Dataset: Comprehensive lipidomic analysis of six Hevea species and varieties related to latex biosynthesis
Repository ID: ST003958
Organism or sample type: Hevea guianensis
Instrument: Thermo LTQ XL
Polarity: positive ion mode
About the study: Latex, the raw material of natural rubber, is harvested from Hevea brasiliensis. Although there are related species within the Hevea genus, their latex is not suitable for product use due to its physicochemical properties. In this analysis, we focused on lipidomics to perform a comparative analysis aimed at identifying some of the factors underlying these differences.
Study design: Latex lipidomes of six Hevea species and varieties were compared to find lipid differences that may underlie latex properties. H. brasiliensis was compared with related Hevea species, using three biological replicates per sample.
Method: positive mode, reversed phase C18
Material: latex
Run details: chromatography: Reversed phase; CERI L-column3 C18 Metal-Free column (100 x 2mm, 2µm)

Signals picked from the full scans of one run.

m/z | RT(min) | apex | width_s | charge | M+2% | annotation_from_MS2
365.1 | 1.22 | 2.9e4 | 15 | 1 | - |
381.1 | 1.22 | 1.7e4 | 10 | - | - |
599.4 | 1.29 | 3.8e4 | 20 | 1 | - |
713.4 | 1.34 | 5.3e4 | 12 | 1 | - |
216.1 | 1.34 | 2.1e4 | 14 | - | - | C10H18NO4+
882.6 | 1.34 | 1.7e4 | 14 | 1 | - |
415.2 | 2.80 | 1.1e5 | 8 | 1 | 5 |
281.1 | 2.85 | 6.2e4 | 13 | 1 | - | C15H21O5+
437.2 | 2.88 | 1.0e4 | 18 | 1 | - |
416.2 | 2.99 | 9.7e3 | 5 | - | - |
415.2 | 3.32 | 1.3e4 | 6 | - | - |
437.2 | 3.33 | 1.8e4 | 16 | - | - |
415.2 | 3.39 | 1.7e4 | 4 | 1 | - |
437.2 | 3.41 | 2.4e4 | 35 | - | - |
415.2 | 3.44 | 1.9e4 | 16 | 1 | - |
281.1 | 3.44 | 1.2e4 | 22 | - | - |
415.2 | 3.69 | 1.0e4 | 12 | - | - |
529.4 | 8.73 | 4.5e4 | 11 | 1 | - |
529.4 | 9.14 | 5.6e5 | 7 | 1 | 5 |
551.4 | 9.17 | 6.1e4 | 12 | 1 | - |
528.4 | 9.17 | 4.2e4 | 12 | 1 | - |
567.4 | 9.17 | 1.1e4 | 11 | - | - |
511.4 | 9.17 | 1.0e4 | 12 | - | - |
529.4 | 9.24 | 5.6e5 | 7 | 1 | 5 |
439.3 | 9.75 | 9.5e3 | 12 | - | - |
440.4 | 9.83 | 1.8e4 | 9 | 1 | - |
340.3 | 9.83 | 1.3e4 | 11 | 1 | - |
1010.5 | 10.08 | 2.8e4 | 42 | 1 | 19 |
531.3 | 10.30 | 4.9e4 | 17 | 1 | 7 |
263.1 | 10.30 | 2.9e4 | 17 | 1 | - |
397.2 | 10.30 | 1.6e4 | 19 | - | - |
381.3 | 10.60 | 1.1e4 | 12 | 1 | - |
1259.6 | 10.79 | 3.6e4 | 19 | - | - |
1258.6 | 10.83 | 4.7e4 | 15 | - | - |
1260.6 | 10.84 | 1.6e4 | 21 | - | - |
282.3 | 11.31 | 1.3e4 | 8 | 1 | - |
355.1 | 11.48 | 1.0e4 | 114 | - | - |
381.3 | 11.51 | 2.3e4 | 11 | 1 | - |
723.6 | 11.54 | 1.2e4 | 15 | 1 | - |
468.4 | 11.80 | 2.1e4 | 10 | 1 | - |
